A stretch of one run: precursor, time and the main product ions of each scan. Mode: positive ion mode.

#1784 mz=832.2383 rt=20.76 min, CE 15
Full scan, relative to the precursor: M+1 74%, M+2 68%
{"mz": [355.070,281.051,221.085,266.998,207.031,356.074,341.018,147.065,356.065,282.052,267.005,415.036,341.009,222.086,221.091,342.017,326.972,283.048,343.016,357.061,326.965,207.027],
 "intensity": [100,82,48,28,19,17,14,14,13,12,10,10,10,9,9,8,8,8,7,7,7,6]}

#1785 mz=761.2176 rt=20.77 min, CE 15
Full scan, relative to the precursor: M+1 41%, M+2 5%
{"mz": [283.050,282.051,281.052,343.014,341.019,417.036,147.064,342.022,207.032,284.050,506.111,223.081,355.070,355.079,285.051,267.002,221.084,505.104,148.065,135.078,415.035,209.027],
 "intensity": [100,80,60,55,34,32,28,27,26,24,21,19,18,17,17,17,16,14,13,12,12,11]}

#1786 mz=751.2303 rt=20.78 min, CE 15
{"mz": [698.787,372.706,320.328,114.897,227.201,736.741,735.512,218.076,536.404,709.733,724.517,647.123,716.188,201.937,112.896,514.914,716.515,304.743,370.271,472.572,308.792,607.575],
 "intensity": [100,72,71,62,59,53,50,49,49,46,45,44,43,40,38,38,38,37,37,37,36,36]}

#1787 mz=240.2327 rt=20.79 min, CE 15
{"mz": [180.179,152.074,128.064,131.083,107.087,199.113,121.072,138.954,182.153,141.074,211.150,220.158,180.094,172.107,226.221,115.001,129.068,198.128,147.041,168.079,186.131,135.056],
 "intensity": [100,98,74,72,64,64,60,54,54,52,52,52,48,44,44,40,40,40,38,38,36,32]}

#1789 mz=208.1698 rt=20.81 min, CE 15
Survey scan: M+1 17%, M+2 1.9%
{"mz": [192.139,208.170,193.145,178.122,176.107,162.092,165.115,194.149,163.098,177.111,177.117,179.126,149.083,136.075,109.076,153.141,136.101,138.090,123.066,148.072,163.106,102.999],
 "intensity": [100,92,70,42,30,16,14,10,9,5,5,5,4,3,3,3,3,2,2,2,2,2]}

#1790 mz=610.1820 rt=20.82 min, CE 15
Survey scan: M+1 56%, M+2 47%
{"mz": [355.069,267.000,281.051,356.072,221.084,326.965,147.066,282.050,357.072,400.981,357.065,268.996,283.050,207.030,268.003,401.983,222.084,402.986,285.008,610.178,400.988,250.969],
 "intensity": [100,68,57,42,36,23,22,21,15,15,14,11,10,9,9,8,7,7,6,6,6,5]}

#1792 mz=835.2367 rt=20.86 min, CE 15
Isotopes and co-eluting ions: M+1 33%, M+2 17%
{"mz": [355.071,221.085,357.070,356.069,283.047,281.050,147.066,357.061,282.056,268.998,358.060,343.012,342.022,284.048,207.032,358.072,402.980,266.999,326.966,683.830,268.991,355.060],
 "intensity": [100,76,76,67,62,55,50,32,31,27,25,24,23,23,22,22,22,21,20,20,19,18]}

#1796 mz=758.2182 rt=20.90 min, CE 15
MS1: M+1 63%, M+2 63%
{"mz": [281.051,341.018,221.084,282.051,429.089,207.033,147.065,355.068,415.036,326.967,283.050,503.106,342.017,267.001,343.013,758.222,222.087,324.983,504.105,282.044,416.037,149.046],
 "intensity": [100,37,26,23,21,20,19,18,16,13,12,10,10,8,7,7,6,6,5,5,5,4]}

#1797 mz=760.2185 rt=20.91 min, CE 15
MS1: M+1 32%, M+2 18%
{"mz": [281.051,282.051,341.016,207.034,221.082,283.048,343.016,147.065,342.020,266.999,355.071,208.035,326.965,416.039,760.229,342.013,430.087,504.097,357.064,356.066,417.038,504.113],
 "intensity": [100,66,39,39,36,34,34,31,29,29,28,27,20,16,16,15,15,14,14,14,14,13]}

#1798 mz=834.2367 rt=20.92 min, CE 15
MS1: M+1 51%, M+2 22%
{"mz": [355.069,281.052,221.084,281.046,356.066,207.033,357.070,222.086,341.015,147.066,356.075,282.053,223.081,357.060,834.243,342.017,267.003,266.995,326.968,283.053,221.079,343.015],
 "intensity": [100,65,59,48,42,37,32,31,28,25,25,24,21,21,19,16,16,16,15,14,14,13]}

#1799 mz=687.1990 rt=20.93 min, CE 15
{"mz": [431.088,343.015,221.083,207.033,222.086,341.022,342.021,344.012,267.002,356.067,147.067,112.897,267.995,357.065,341.009,325.987,345.011,281.057,341.015,283.049,268.992,223.080],
 "intensity": [100,82,61,59,54,51,46,43,42,41,40,38,38,38,37,36,36,34,32,32,29,27]}

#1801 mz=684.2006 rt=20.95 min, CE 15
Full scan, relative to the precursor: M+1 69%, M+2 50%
{"mz": [341.017,429.087,342.017,207.033,281.050,355.068,147.066,267.002,430.085,400.983,221.087,221.081,343.018,684.207,356.069,268.002,324.983,266.995,431.078,431.091,149.046,357.069],
 "intensity": [100,45,37,32,32,31,22,21,20,20,19,16,14,13,10,9,9,8,8,8,8,7]}

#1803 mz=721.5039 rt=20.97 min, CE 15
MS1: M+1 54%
{"mz": [394.932,112.897,160.903,721.496,635.499,176.879,225.040,213.846,567.534,292.301,495.396,664.457,323.810,694.581,246.785,516.244,645.864,282.755,437.302,293.765,443.123,335.180],
 "intensity": [100,86,75,70,50,44,39,38,36,32,32,32,30,30,29,29,29,28,28,27,27,26]}

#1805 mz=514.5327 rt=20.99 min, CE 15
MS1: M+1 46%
{"mz": [514.531,422.469,240.268,423.475,315.239,268.297,241.275,423.463,226.251,414.291,241.266,330.029,488.302,497.313,161.212,213.239,287.086,306.930,424.477,199.153,122.057,424.372],
 "intensity": [100,69,26,24,6,6,6,4,4,4,3,3,3,3,3,2,2,2,2,2,2,2]}

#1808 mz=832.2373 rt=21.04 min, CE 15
{"mz": [355.070,281.049,221.084,356.070,266.999,147.066,341.017,357.071,207.033,832.238,400.985,429.090,342.017,282.046,415.040,400.978,283.042,283.053,223.079,326.965,268.997,343.013],
 "intensity": [100,84,65,45,37,26,25,24,22,19,16,14,13,12,10,10,9,9,8,8,7,7]}

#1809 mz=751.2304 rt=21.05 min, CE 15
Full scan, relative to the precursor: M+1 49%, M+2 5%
{"mz": [112.896,176.877,236.154,523.467,474.387,597.512,274.801,701.320,218.192,379.145,456.363,288.773,524.623,547.120,749.268,542.093,177.112,475.390,209.149,356.775,181.066,122.059],
 "intensity": [100,66,55,43,39,39,38,35,32,32,32,30,30,30,30,30,28,28,28,28,26,25]}

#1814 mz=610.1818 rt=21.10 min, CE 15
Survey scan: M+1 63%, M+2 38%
{"mz": [355.069,266.999,281.052,221.084,147.066,356.069,357.066,400.984,222.084,267.999,221.090,400.993,326.965,356.079,268.997,207.034,282.050,223.083,265.018,401.983,250.962,610.191],
 "intensity": [100,72,46,37,32,21,16,14,13,13,12,12,11,10,10,10,10,10,7,6,6,5]}

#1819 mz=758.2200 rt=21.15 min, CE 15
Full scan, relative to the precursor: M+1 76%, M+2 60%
{"mz": [281.051,341.016,221.084,147.066,355.070,282.053,326.966,207.033,342.018,415.036,429.090,429.081,266.999,758.219,327.962,356.070,503.106,283.047,283.055,343.009,302.287,222.086],
 "intensity": [100,51,26,25,20,19,18,18,12,12,9,8,8,8,6,6,6,5,5,5,5,5]}

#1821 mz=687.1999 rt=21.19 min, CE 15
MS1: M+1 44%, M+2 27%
{"mz": [341.022,343.015,357.066,266.998,342.021,341.014,223.081,344.017,345.020,221.088,147.068,431.093,283.043,430.086,160.905,342.013,148.066,207.030,355.067,432.091,178.874,361.027],
 "intensity": [100,95,61,52,51,50,48,42,41,37,37,35,35,33,32,31,30,29,28,28,28,26]}

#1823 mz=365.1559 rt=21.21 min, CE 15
{"mz": [326.964,324.327,365.154,348.303,330.310,331.318,327.075,210.100,281.137,239.214,215.025,265.194,284.124,326.005,262.216,279.158,179.142,324.200,325.963,327.032,327.961,263.094],
 "intensity": [100,76,71,53,40,39,38,32,32,31,30,26,26,25,24,24,22,22,22,22,22,20]}

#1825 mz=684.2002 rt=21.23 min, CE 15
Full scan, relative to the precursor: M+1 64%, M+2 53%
{"mz": [341.018,221.084,429.087,207.033,355.069,281.052,147.066,267.000,430.086,343.015,356.071,342.014,400.987,684.199,342.022,222.085,267.999,357.065,324.983,431.094,268.998,283.051],
 "intensity": [100,57,50,46,37,37,29,27,24,21,20,18,17,14,13,10,9,9,9,8,8,7]}

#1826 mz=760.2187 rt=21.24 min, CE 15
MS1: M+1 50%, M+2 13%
{"mz": [281.051,341.017,221.084,147.065,282.050,283.052,343.014,342.020,207.033,283.045,282.056,355.069,266.999,415.033,222.087,760.226,344.015,284.052,503.111,356.078,416.034,208.038],
 "intensity": [100,59,33,33,30,27,26,24,22,21,18,14,14,14,13,12,12,11,10,10,10,9]}

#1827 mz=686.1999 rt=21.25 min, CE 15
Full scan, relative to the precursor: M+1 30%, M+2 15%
{"mz": [341.018,342.018,343.015,221.084,207.033,357.067,356.069,147.065,282.052,429.095,324.984,430.090,267.002,431.092,267.999,209.031,344.021,325.990,358.067,432.089,429.083,281.049],
 "intensity": [100,99,88,51,47,37,37,30,26,24,24,23,22,22,19,18,18,16,16,16,15,15]}

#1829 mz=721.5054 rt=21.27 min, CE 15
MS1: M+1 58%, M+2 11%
{"mz": [113.964,176.876,114.895,721.509,133.102,597.159,112.899,297.250,196.134,114.982,234.198,441.074,533.109,664.487,496.166,177.118,198.144,284.271,526.132,398.831,509.389,592.192],
 "intensity": [100,65,46,34,34,28,27,27,26,24,24,22,22,21,20,19,19,19,19,19,18,18]}

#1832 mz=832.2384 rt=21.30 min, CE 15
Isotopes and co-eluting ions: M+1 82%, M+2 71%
{"mz": [355.069,281.051,221.084,267.000,356.070,207.033,357.064,341.019,147.065,283.049,415.035,282.050,429.089,341.012,400.988,357.071,342.019,116.107,401.982,416.039,358.067,832.233],
 "intensity": [100,73,59,39,31,20,19,18,18,13,13,12,11,11,10,10,7,7,6,6,6,6]}

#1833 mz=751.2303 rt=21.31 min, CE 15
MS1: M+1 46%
{"mz": [112.896,735.495,481.425,668.533,178.878,546.128,619.737,337.115,521.455,387.692,520.072,529.321,555.730,313.271,470.574,472.681,714.238,621.576,517.153,610.716,317.288,464.214],
 "intensity": [100,51,40,39,35,34,34,31,30,29,27,27,27,26,26,26,25,24,22,22,21,21]}

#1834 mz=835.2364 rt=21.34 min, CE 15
{"mz": [355.069,282.051,221.086,356.071,283.052,281.052,147.065,357.071,266.998,343.016,281.045,357.061,283.047,835.246,222.089,284.055,356.062,207.033,341.023,269.001,223.085,327.969],
 "intensity": [100,41,40,40,37,32,31,29,26,26,22,22,19,19,14,13,13,13,13,12,10,9]}

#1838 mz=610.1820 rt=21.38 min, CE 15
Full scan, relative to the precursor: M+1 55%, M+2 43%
{"mz": [355.069,267.000,281.050,356.068,221.081,221.087,268.000,147.065,357.063,326.964,400.981,282.052,222.085,283.050,401.986,207.033,268.995,415.038,265.020,358.067,356.078,400.990],
 "intensity": [100,69,54,33,24,23,21,19,18,14,13,11,11,10,10,8,8,7,7,6,6,6]}

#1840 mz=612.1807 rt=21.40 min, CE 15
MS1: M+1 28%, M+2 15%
{"mz": [357.067,281.050,356.071,267.000,221.085,282.048,355.072,268.000,355.064,147.064,283.047,402.986,223.082,268.999,356.083,207.032,222.086,326.964,358.072,283.259,400.973,149.046],
 "intensity": [100,63,60,51,51,40,39,37,33,29,25,21,19,17,17,14,14,13,12,12,11,11]}

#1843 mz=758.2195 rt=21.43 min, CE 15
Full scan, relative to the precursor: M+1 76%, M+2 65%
{"mz": [281.051,341.016,221.084,147.066,355.069,282.050,326.964,342.018,415.041,503.102,207.033,267.001,758.217,343.016,429.084,282.057,283.054,504.110,415.027,417.030,324.985,149.045],
 "intensity": [100,37,29,28,18,16,15,13,13,12,11,10,10,9,9,9,8,7,6,6,6,5]}

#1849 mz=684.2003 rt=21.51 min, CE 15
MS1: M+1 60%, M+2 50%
{"mz": [341.017,207.033,429.086,342.017,355.070,221.084,266.999,147.066,281.050,430.092,343.015,400.986,357.067,324.985,684.206,431.083,208.034,684.196,356.065,401.984,356.075,265.018],
 "intensity": [100,43,43,39,37,34,29,27,26,23,17,14,14,12,8,8,7,7,7,7,6,6]}

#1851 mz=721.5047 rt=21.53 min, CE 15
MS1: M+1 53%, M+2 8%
{"mz": [112.900,176.874,397.349,260.848,298.814,414.726,644.524,703.683,177.109,590.623,340.328,443.331,570.253,407.020,614.204,649.822,295.127,279.096,647.354,230.138,230.250,544.595],
 "intensity": [100,90,90,66,64,61,54,52,48,48,46,46,45,43,43,42,40,39,39,37,37,37]}

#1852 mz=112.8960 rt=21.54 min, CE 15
{"mz": [112.095,112.111],
 "intensity": [100,60]}

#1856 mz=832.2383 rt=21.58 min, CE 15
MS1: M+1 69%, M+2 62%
{"mz": [355.069,281.051,221.084,356.069,266.997,341.016,168.996,147.065,282.049,357.066,326.968,222.084,207.033,415.037,221.090,283.050,832.242,342.015,400.982,429.085,400.991,268.000],
 "intensity": [100,54,34,30,26,21,20,19,18,17,13,11,11,10,10,9,8,8,8,7,6,5]}

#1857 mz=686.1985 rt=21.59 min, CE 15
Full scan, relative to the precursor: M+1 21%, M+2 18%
{"mz": [341.017,342.017,343.018,221.084,147.066,207.031,430.091,266.998,686.200,431.089,356.073,281.052,208.032,209.031,357.067,355.067,324.980,283.046,325.987,429.082,223.081,432.079],
 "intensity": [100,59,51,44,43,37,37,30,29,24,24,23,21,21,19,16,15,14,14,14,13,12]}

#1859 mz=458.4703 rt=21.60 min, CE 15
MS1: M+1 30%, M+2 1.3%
{"mz": [458.472,366.410,212.237,367.411,230.247,198.223,341.014,151.961,112.895,366.676,213.245,109.101,291.263,355.269,334.138,387.320,297.335,197.086,160.901,135.124,375.128,354.027],
 "intensity": [100,92,72,38,10,8,8,7,7,7,6,6,6,6,5,5,5,5,5,4,4,4]}

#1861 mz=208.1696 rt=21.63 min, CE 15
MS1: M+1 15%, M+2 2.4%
{"mz": [192.138,208.169,193.145,178.124,162.091,176.108,177.114,193.150,165.115,163.099,149.081,194.147,136.078,151.098,154.120,160.077,148.077,166.116,123.067,150.094,154.137,137.105],
 "intensity": [100,98,55,48,25,24,18,17,10,10,6,5,4,4,3,3,3,2,2,2,2,2]}

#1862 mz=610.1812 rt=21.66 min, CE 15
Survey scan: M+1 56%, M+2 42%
{"mz": [355.069,266.999,281.051,221.083,356.071,400.985,357.067,147.065,222.086,282.053,268.999,402.981,268.002,326.964,415.039,250.970,267.993,285.011,149.044,223.087,327.964,610.177],
 "intensity": [100,75,54,42,37,36,31,17,13,10,8,8,7,7,7,6,6,5,5,5,5,5]}

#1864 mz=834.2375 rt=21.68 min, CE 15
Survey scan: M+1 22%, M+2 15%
{"mz": [355.067,221.084,356.070,357.067,281.049,281.056,147.067,266.998,282.050,429.091,834.239,341.015,223.085,283.047,268.994,327.968,283.057,400.982,417.031,267.995,282.057,415.039],
 "intensity": [100,95,73,70,62,61,52,47,46,36,34,29,28,24,22,20,19,19,18,16,16,16]}

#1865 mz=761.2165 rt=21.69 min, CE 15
{"mz": [281.050,283.046,343.013,282.049,342.018,221.086,341.012,147.066,207.033,431.088,355.070,326.966,284.046,268.998,342.032,148.067,327.966,429.091,266.998,149.045,223.081,357.069],
 "intensity": [100,54,39,38,37,37,36,33,25,20,19,18,18,17,17,17,16,16,13,11,10,10]}

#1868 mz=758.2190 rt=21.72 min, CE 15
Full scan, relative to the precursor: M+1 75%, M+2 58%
{"mz": [281.051,341.016,282.051,221.085,147.066,429.088,207.033,758.220,326.966,342.016,283.049,267.000,503.108,355.071,415.032,148.064,324.987,430.085,416.036,504.112,355.065,343.016],
 "intensity": [100,52,27,26,24,21,20,16,16,14,13,13,12,12,10,8,8,7,6,6,6,6]}

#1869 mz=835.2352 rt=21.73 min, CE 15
{"mz": [357.067,281.050,356.070,355.069,283.053,267.000,221.083,431.084,106.031,358.068,207.030,223.082,147.066,283.045,417.036,342.018,282.054,149.044,267.999,222.084,401.986,330.258],
 "intensity": [100,77,56,55,49,48,47,38,37,35,30,29,28,25,24,24,21,20,16,15,15,14]}

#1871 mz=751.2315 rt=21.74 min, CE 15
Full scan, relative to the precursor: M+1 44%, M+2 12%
{"mz": [112.896,375.102,474.374,270.901,676.156,147.987,749.442,495.438,495.453,420.258,176.877,567.390,595.361,291.684,590.313,162.109,580.586,634.192,749.531,195.079,690.690,454.462],
 "intensity": [100,92,91,86,84,75,75,65,63,62,57,54,54,51,51,49,49,49,48,46,46,44]}

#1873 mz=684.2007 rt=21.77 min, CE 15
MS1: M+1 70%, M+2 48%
{"mz": [341.017,429.087,221.084,207.032,355.069,342.018,147.066,267.002,281.053,266.995,343.013,430.086,431.087,356.071,324.984,400.984,401.984,430.095,684.194,268.000,222.088,149.046],
 "intensity": [100,42,35,33,32,31,24,19,18,13,12,12,10,9,9,8,8,7,6,6,6,5]}

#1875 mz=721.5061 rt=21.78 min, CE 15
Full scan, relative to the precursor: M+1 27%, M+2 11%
{"mz": [151.189,651.064,121.101,154.121,370.808,474.381,549.476,151.088,694.273,478.283,432.298,650.322,257.229,333.782,374.815,172.136,426.302,466.373,249.948,387.112,552.318,649.039],
 "intensity": [100,60,53,53,53,49,47,46,43,42,41,41,39,38,38,37,37,37,36,34,34,34]}

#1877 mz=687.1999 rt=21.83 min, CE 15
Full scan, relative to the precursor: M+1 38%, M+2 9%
{"mz": [342.019,343.018,341.016,355.068,222.086,345.018,343.011,431.085,221.080,147.067,357.071,207.033,207.027,356.069,208.033,432.082,283.055,342.013,221.088,429.095,430.092,268.000],
 "intensity": [100,85,78,69,62,58,55,55,53,52,51,47,45,42,40,37,36,34,32,31,30,28]}

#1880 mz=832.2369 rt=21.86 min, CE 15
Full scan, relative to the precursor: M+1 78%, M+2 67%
{"mz": [355.069,281.050,221.085,341.018,356.073,207.033,266.997,147.065,282.053,415.032,429.085,326.966,267.004,283.049,282.046,268.000,356.061,400.981,222.083,343.018,832.235,357.065],
 "intensity": [100,60,33,27,26,23,18,17,15,15,11,10,10,10,9,9,9,7,6,5,4,4]}

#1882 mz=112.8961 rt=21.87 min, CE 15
{"mz": [104.133],
 "intensity": [100]}

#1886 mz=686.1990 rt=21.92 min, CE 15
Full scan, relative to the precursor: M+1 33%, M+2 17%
{"mz": [341.018,343.018,207.032,221.084,342.017,147.067,355.069,357.066,356.069,343.011,429.090,281.052,209.029,267.998,430.091,431.084,222.088,266.999,431.092,686.193,282.050,324.986],
 "intensity": [100,95,95,91,90,55,49,46,40,40,36,35,35,33,32,31,27,26,26,25,24,24]}

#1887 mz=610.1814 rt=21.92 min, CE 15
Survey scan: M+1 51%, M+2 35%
{"mz": [355.070,267.000,281.051,221.086,356.069,357.066,147.065,267.999,400.982,268.994,282.048,326.967,207.033,401.984,282.058,402.982,250.966,328.966,283.049,222.085,401.993,384.954],
 "intensity": [100,68,59,44,43,36,28,27,18,16,15,12,11,8,8,7,7,7,7,7,6,6]}

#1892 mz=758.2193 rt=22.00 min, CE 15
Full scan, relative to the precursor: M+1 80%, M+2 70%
{"mz": [281.051,341.019,282.052,221.086,355.068,147.065,326.966,429.087,415.036,283.049,207.031,758.217,342.017,503.105,324.985,267.000,416.034,343.012,505.108,222.084,430.085,148.067],
 "intensity": [100,44,27,27,24,22,21,20,15,15,15,14,12,12,10,10,9,7,6,6,6,6]}

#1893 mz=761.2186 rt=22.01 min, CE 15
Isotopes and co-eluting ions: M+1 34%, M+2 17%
{"mz": [281.051,283.049,341.018,147.066,282.046,282.052,207.033,761.224,355.067,328.963,343.010,221.084,148.065,342.020,357.064,344.012,149.062,356.067,417.030,431.086,326.981,281.043],
 "intensity": [100,99,76,65,54,40,39,37,35,35,33,32,28,26,25,22,22,22,21,20,19,18]}

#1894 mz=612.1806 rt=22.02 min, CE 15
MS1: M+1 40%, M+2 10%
{"mz": [267.996,266.996,357.071,356.068,281.053,355.068,221.084,268.994,358.066,283.050,223.083,357.062,402.982,265.019,222.086,282.047,221.090,269.002,282.058,355.077,149.063,401.986],
 "intensity": [100,91,86,86,62,60,58,52,49,45,36,34,33,31,30,28,27,26,26,24,24,22]}

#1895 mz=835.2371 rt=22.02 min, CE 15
{"mz": [281.051,357.069,355.073,355.065,283.053,221.088,356.065,269.000,283.046,221.081,282.053,835.239,207.034,402.986,222.083,415.038,342.019,356.074,326.269,400.983,223.079,299.057],
 "intensity": [100,77,53,45,43,39,36,32,32,30,27,27,26,24,23,23,22,20,17,17,16,15]}

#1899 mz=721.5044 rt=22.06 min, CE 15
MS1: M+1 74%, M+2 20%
{"mz": [112.896,114.895,206.008,493.421,225.155,317.282,106.047,380.395,416.727,492.379,160.902,422.280,465.251,646.826,237.129,378.845,260.845,326.312,184.097,296.323,622.644,639.814],
 "intensity": [100,38,38,33,32,32,31,29,28,27,26,25,25,25,23,23,22,22,21,21,21,21]}

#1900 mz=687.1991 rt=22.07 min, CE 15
{"mz": [343.016,147.067,207.033,268.000,342.014,431.085,223.085,266.996,430.087,357.064,221.087,341.017,344.021,222.084,221.082,209.029,283.048,326.984,208.031,432.091,356.070,281.048],
 "intensity": [100,73,68,57,52,47,47,43,41,40,38,34,34,33,32,31,29,29,28,27,26,26]}

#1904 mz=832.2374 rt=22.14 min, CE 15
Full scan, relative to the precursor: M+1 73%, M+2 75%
{"mz": [355.070,281.051,221.086,356.070,341.017,266.999,147.067,207.030,282.052,832.232,149.044,326.968,222.085,356.078,357.066,400.984,415.037,267.995,283.049,342.018,429.081,503.108],
 "intensity": [100,71,42,39,36,31,22,16,13,13,12,12,11,11,10,10,10,9,8,7,7,6]}

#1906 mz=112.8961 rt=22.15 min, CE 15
{"mz": [111.570],
 "intensity": [100]}

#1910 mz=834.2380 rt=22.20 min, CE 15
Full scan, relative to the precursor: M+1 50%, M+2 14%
{"mz": [281.051,355.072,221.085,356.071,357.068,282.052,266.996,341.019,222.085,147.065,268.999,223.081,343.016,416.035,415.041,207.030,267.001,267.999,342.021,401.981,283.049,207.035],
 "intensity": [100,96,94,78,46,37,36,35,30,27,24,24,24,21,21,20,20,18,17,17,15,14]}

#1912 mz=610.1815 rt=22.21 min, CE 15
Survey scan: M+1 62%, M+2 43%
{"mz": [355.068,266.999,221.084,281.051,356.068,147.066,357.070,357.061,268.003,400.987,415.034,268.999,267.995,283.048,222.084,326.964,282.051,223.081,400.977,149.045,401.981,328.964],
 "intensity": [100,71,63,62,23,19,16,14,14,13,12,12,11,10,10,10,8,8,8,7,7,6]}

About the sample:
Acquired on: Waters SYNAPT G2-S
